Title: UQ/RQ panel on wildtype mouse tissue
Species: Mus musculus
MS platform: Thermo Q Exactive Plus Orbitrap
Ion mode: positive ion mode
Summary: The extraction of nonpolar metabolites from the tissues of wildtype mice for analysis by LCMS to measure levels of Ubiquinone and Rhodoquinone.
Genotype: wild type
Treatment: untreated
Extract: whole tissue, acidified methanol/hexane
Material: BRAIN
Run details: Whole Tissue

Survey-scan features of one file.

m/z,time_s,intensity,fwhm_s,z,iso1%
669.429,276,2.9e4,3,-,-
932.741,277,3.6e4,4,-,-
707.636,277,3.2e4,3,-,-
688.626,277,5.3e4,4,1,66
640.604,277,2.5e4,4,-,-
930.749,278,4.2e4,3,-,-
922.591,278,2.1e4,3,-,-
989.765,278,1.8e4,4,-,-
953.752,279,3.9e4,6,-,-
635.449,279,2.2e4,4,-,-
726.593,279,2.1e4,2,-,-
677.476,279,1.7e4,2,-,-
880.763,279,5.3e4,4,-,-
742.626,279,5.3e4,4,-,-
884.710,279,4.2e4,2,-,-
842.673,279,3.7e4,4,-,-
746.653,279,3.3e4,4,-,-
760.577,279,3.1e4,2,-,-
887.730,279,3.0e4,4,-,-
773.447,279,2.7e4,12,-,-
901.677,279,2.6e4,4,-,-
991.793,279,2.4e4,4,-,-
620.589,279,2.1e4,5,-,-
704.620,279,1.6e4,4,-,-
844.636,280,5.8e4,5,-,-
644.586,280,5.4e4,5,1,51
735.537,280,1.9e4,3,-,-
619.569,280,4.0e4,4,-,-
690.517,280,1.8e4,8,-,-
844.646,281,4.5e4,5,-,-
672.526,281,3.9e4,47,-,-
716.546,281,3.4e4,7,-,-
649.443,281,2.4e4,15,-,-
779.559,281,2.3e4,5,-,-
734.540,281,1.7e4,5,-,-
704.399,282,5.9e4,3,-,-
841.512,282,4.7e4,3,-,-
681.240,282,4.6e4,4,-,-
702.623,282,4.6e4,4,-,-
788.524,282,4.3e4,11,1,70
